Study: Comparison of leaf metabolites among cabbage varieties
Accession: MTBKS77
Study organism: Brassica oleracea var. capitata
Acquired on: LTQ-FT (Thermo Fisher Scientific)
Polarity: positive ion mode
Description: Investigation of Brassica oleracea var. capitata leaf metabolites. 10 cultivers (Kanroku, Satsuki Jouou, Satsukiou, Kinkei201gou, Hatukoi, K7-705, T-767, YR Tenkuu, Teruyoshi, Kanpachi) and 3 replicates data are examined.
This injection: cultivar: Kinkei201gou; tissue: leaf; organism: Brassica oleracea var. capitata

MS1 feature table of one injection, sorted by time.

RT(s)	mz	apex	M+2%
2435	1124.758	1.1e4	-
2435	747.518	1.1e4	-
2435	1125.611	1.0e4	-
2437	308.000	2.4e4	-
2437	379.046	9.3e3	-
2437	612.289	8.4e3	-
2439	266.232	3.9e4	-
2439	708.484	1.0e4	-
2443	729.527	9.6e3	-
2443	540.593	8.9e3	-
2443	540.622	8.8e3	-
2445	653.381	1.9e4	-
2447	727.363	3.5e4	-
2447	1120.656	9.7e3	-
2449	266.232	3.3e4	-
2449	380.037	2.4e4	-
2449	726.325	1.5e4	-
2449	223.502	9.1e3	-
2451	726.473	1.2e4	-
2451	1101.737	1.2e4	-
2451	811.877	8.3e3	-
2453	707.493	9.0e3	-
2453	810.956	7.7e3	-
2455	495.114	2.1e4	-
2455	852.545	1.3e4	-
2455	1102.621	1.2e4	-
2455	779.501	7.6e3	-
2457	376.021	1.4e4	-
2457	834.475	1.1e4	-
2459	338.341	3.5e4	-
2459	753.552	9.1e3	-
2461	308.000	2.3e4	-
2461	1101.615	1.8e4	-
2461	709.496	1.7e4	-
2461	710.471	1.2e4	-
2461	1124.754	1.1e4	-
2463	249.206	1.6e4	-
2463	546.278	1.1e4	-
2463	609.238	1.1e4	-
2463	859.535	9.9e3	-
